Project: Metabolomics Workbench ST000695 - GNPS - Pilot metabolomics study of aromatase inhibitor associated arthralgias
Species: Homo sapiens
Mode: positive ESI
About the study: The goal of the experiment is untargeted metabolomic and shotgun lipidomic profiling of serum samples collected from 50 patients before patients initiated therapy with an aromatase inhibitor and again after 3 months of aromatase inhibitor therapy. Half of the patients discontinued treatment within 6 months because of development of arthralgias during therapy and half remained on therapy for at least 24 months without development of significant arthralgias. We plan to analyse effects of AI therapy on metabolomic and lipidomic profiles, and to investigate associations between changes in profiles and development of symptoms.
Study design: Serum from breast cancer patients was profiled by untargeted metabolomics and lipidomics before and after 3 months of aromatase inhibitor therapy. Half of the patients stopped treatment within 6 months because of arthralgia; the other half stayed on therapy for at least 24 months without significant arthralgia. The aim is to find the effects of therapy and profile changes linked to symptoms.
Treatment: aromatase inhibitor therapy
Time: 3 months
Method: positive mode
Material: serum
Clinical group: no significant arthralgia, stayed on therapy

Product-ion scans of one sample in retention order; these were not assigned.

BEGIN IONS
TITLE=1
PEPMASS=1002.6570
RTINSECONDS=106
104.108 1
313.268 1
478.308 3
496.336 14
510.329 1
518.321 6
518.361 1
520.312 1
954.555 1
991.656 9
991.694 4
1002.659 100
END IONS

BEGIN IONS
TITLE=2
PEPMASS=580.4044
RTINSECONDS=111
184.073 11
504.346 5
522.355 100
580.406 11
END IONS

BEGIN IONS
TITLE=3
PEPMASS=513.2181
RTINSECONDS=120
184.066 2
195.035 7
232.981 6
250.988 7
319.196 6
393.173 4
457.151 81
461.966 3
496.394 7
513.222 100
END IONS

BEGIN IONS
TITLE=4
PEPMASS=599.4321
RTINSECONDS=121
319.194 100
337.206 23
599.433 64
END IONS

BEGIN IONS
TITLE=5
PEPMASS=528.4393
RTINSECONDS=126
59.066 1
89.061 3
90.064 1
133.085 8
134.088 3
135.091 2
177.112 3
178.115 2
179.119 2
239.154 1
240.150 1
327.202 7
328.207 24
329.208 20
469.283 1
469.294 1
511.189 2
511.366 2
511.408 10
526.753 1
528.438 100
END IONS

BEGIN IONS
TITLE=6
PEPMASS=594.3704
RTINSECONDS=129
95.087 1
104.109 2
184.073 18
279.232 1
305.231 1
400.348 2
419.187 2
419.307 1
447.337 1
447.387 1
449.360 3
463.386 2
465.392 1
478.266 2
497.078 11
523.446 3
534.281 2
534.354 2
535.271 2
536.370 1
538.095 4
541.460 9
558.462 5
559.470 31
576.473 4
577.133 2
577.481 4
594.374 100
END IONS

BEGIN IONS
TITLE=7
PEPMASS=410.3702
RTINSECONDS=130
59.062 44
113.135 4
115.079 4
149.024 28
167.023 2
167.036 7
195.042 3
261.140 3
375.250 9
393.222 2
393.242 10
410.374 100
END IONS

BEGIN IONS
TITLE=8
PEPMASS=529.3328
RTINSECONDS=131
59.062 2
104.110 3
133.082 2
327.299 19
329.203 25
330.213 22
492.361 3
529.330 100
END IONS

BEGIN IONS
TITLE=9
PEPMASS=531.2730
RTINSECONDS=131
119.086 36
133.065 7
235.145 2
263.123 2
279.121 1
307.116 3
397.197 6
411.178 4
531.270 100
END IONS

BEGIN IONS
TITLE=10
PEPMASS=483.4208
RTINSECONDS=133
89.060 16
90.066 3
133.086 22
134.090 8
177.111 13
178.112 6
195.124 5
196.124 3
239.149 4
283.174 100
284.178 89
466.380 53
END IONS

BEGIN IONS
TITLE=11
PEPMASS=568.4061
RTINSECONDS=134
59.065 8
104.106 6
184.072 25
321.028 4
374.301 4
377.082 6
492.340 6
495.063 6
509.179 4
510.354 100
515.432 12
533.426 3
533.458 14
568.409 12
END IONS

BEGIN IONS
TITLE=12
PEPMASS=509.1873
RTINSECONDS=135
83.052 3
104.108 28
105.111 9
117.074 4
124.996 6
147.015 4
184.071 14
223.047 2
323.033 13
324.036 10
378.103 7
379.090 43
379.112 2
380.106 40
397.050 12
435.161 10
436.168 18
453.113 40
492.216 37
509.184 100
END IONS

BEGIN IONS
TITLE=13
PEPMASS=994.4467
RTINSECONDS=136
377.092 20
433.152 37
489.217 100
506.244 34
865.299 10
921.355 6
977.412 7
994.458 34
END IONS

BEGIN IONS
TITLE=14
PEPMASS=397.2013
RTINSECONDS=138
55.059 3
101.058 3
119.086 67
149.022 12
150.030 5
160.989 4
175.015 4
187.108 4
199.109 3
199.120 4
215.034 4
216.952 3
262.153 10
263.127 4
277.030 10
295.188 24
296.194 50
313.207 17
314.179 5
314.207 24
315.160 30
332.212 4
333.178 10
352.323 8
356.200 16
380.217 24
380.298 4
397.206 100
END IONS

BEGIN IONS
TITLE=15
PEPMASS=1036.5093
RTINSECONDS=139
119.086 4
397.201 6
506.357 4
531.274 100
548.300 37
1036.510 32
END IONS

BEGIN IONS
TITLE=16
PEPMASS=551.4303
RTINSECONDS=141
119.088 14
120.091 10
133.066 4
135.079 6
136.082 3
237.166 3
238.170 4
295.195 92
313.204 39
331.214 5
399.211 9
491.219 6
498.369 3
534.287 81
551.435 100
END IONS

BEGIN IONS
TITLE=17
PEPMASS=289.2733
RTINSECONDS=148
57.070 4
59.063 15
63.048 7
83.087 5
89.059 8
107.073 100
135.117 13
144.074 10
146.913 14
159.076 7
192.183 16
208.166 8
226.181 17
229.043 17
236.202 9
244.193 18
247.049 4
254.219 63
271.223 18
289.274 38
END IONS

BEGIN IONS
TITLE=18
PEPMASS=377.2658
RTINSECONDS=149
98.976 3
195.036 3
256.965 59
274.976 17
316.985 2
317.023 4
321.034 3
336.184 6
377.265 100
END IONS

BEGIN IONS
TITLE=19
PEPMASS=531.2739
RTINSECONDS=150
91.056 1
119.086 36
133.063 7
133.072 3
135.083 1
157.051 1
184.074 8
235.144 3
243.102 4
261.111 2
263.125 5
307.109 3
397.200 11
411.180 9
411.212 2
472.305 3
472.325 5
529.682 2
531.274 100
END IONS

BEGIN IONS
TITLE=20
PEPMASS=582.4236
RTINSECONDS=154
184.073 10
506.360 7
524.372 100
582.423 11
END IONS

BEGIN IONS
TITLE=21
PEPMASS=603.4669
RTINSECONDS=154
321.211 100
339.221 33
603.470 85
END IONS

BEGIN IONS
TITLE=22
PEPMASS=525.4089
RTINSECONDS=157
86.098 4
104.108 23
105.111 6
125.001 5
184.074 100
185.077 25
342.309 6
507.364 52
523.693 5
END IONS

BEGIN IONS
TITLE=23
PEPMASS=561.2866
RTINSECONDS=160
59.063 14
59.087 1
121.104 1
195.027 1
279.235 2
321.240 1
433.392 1
441.141 3
441.164 2
501.200 4
501.275 3
525.021 3
533.270 3
543.469 7
561.285 100
END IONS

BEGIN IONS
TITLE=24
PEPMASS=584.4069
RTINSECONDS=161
219.174 100
220.178 73
END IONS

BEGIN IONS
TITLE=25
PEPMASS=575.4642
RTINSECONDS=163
109.104 2
119.092 2
232.986 12
277.222 2
279.239 4
291.227 3
389.344 3
403.354 18
409.311 2
425.340 7
431.351 2
441.372 5
443.353 4
445.342 3
461.366 10
475.374 2
475.388 8
511.437 2
515.238 50
515.339 6
521.421 4
539.435 6
543.398 5
557.453 44
557.487 7
558.418 2
575.464 100
END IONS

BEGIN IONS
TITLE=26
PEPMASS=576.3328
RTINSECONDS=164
119.087 26
133.067 5
263.129 9
397.204 9
411.185 6
531.272 100
576.333 53
END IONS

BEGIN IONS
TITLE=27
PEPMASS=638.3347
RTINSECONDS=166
337.024 7
393.087 5
394.090 4
470.122 3
525.180 9
526.184 24
581.242 16
582.247 100
621.314 6
END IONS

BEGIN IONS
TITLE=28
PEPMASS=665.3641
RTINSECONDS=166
581.223 8
581.261 8
582.227 19
582.278 11
637.306 100
638.301 24
638.345 8
654.336 16
655.346 16
659.265 4
659.285 36
659.319 4
END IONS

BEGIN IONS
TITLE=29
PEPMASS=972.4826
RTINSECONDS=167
581.244 14
637.305 100
654.331 26
972.477 22
END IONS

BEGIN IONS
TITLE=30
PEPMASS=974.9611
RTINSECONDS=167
581.242 17
582.245 8
584.258 4
637.303 100
638.309 28
639.308 24
640.325 12
641.316 4
654.332 18
655.323 4
656.346 8
659.286 59
966.439 5
974.961 70
END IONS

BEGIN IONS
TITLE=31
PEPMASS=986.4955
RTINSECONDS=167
581.240 13
637.302 100
638.298 6
638.324 7
639.308 5
654.333 13
659.288 8
660.297 3
675.260 5
676.284 3
682.367 87
682.416 10
683.372 3
986.488 25
END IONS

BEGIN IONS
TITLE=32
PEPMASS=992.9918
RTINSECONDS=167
354.338 6
356.363 3
581.234 8
581.266 8
637.302 100
637.340 8
654.332 27
660.274 4
682.343 18
695.350 71
695.374 26
992.994 8
END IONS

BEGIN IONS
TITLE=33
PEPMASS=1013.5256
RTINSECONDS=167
100.112 7
189.102 4
376.322 20
581.264 24
637.307 88
638.327 7
654.327 8
654.351 7
659.280 21
675.255 7
717.264 14
735.271 4
736.382 21
736.412 100
893.268 16
974.439 12
974.902 8
974.927 65
1013.535 42
END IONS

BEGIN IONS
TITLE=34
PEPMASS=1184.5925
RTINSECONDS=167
397.200 6
411.183 3
531.275 100
548.300 9
637.305 11
1184.595 39
END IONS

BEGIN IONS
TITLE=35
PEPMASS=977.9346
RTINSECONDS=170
59.067 3
341.233 4
553.259 3
581.244 4
637.310 4
638.294 5
654.327 4
659.285 100
659.330 4
660.282 21
675.251 7
683.355 8
695.358 6
696.358 28
977.937 74
END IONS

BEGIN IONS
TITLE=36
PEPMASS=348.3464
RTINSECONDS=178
59.069 5
69.032 8
83.088 9
98.984 13
113.061 100
174.989 17
199.174 9
239.235 25
313.272 45
331.191 18
331.283 60
348.348 55
END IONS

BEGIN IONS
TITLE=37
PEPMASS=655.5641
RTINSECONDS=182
59.063 4
526.188 8
581.244 6
582.246 38
638.307 100
655.561 32
END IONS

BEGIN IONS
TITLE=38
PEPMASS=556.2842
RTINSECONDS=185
159.080 18
175.014 5
231.077 5
357.070 6
373.099 10
483.192 10
539.253 100
END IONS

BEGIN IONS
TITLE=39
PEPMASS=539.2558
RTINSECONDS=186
107.050 8
131.052 1
131.088 5
144.056 9
159.081 25
159.095 5
159.106 3
175.019 4
184.075 21
231.079 18
349.311 2
483.196 35
521.383 28
539.257 100
END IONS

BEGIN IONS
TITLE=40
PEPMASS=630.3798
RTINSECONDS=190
100.114 23
119.087 14
133.068 4
263.124 8
379.191 3
397.202 14
411.178 3
436.252 3
531.271 74
630.384 100
END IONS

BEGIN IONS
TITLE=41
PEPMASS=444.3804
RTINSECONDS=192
59.064 70
324.232 6
399.245 15
444.380 100
END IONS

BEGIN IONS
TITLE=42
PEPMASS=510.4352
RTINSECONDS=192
133.081 4
133.086 15
184.071 34
433.344 23
493.408 70
493.426 18
510.440 100
END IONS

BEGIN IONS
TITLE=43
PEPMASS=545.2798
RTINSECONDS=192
183.036 7
229.000 31
321.240 4
379.112 9
435.175 100
545.286 39
END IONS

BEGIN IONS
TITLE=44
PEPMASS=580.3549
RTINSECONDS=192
116.966 10
195.038 100
562.486 18
580.362 32
END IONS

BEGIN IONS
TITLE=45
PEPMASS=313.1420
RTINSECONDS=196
91.054 66
118.083 7
149.023 100
205.083 36
205.094 9
239.174 5
295.219 22
313.146 43
END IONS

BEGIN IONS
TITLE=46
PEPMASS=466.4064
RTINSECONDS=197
384.254 8
431.268 71
449.181 32
449.286 20
449.379 100
466.411 45
END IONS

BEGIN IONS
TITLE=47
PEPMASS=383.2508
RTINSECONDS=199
323.226 100
341.237 37
383.254 44
END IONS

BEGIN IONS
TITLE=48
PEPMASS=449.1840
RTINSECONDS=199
83.047 1
117.011 12
129.011 2
147.020 11
149.037 2
179.047 5
195.032 1
197.052 2
213.010 5
243.016 34
255.003 1
323.230 6
367.275 17
389.275 8
417.136 3
417.154 10
417.171 2
449.182 100
END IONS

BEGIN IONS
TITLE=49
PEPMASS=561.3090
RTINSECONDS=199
217.017 100
367.271 9
END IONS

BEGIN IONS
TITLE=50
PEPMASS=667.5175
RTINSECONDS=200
219.176 1
309.210 12
323.224 34
327.216 3
341.237 22
383.247 3
607.502 40
625.490 4
626.090 3
667.517 100
END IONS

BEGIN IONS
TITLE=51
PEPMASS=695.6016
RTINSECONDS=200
59.062 9
350.176 4
350.311 4
351.309 100
411.041 15
411.072 5
517.254 7
635.429 5
635.454 8
635.469 4
695.593 20
END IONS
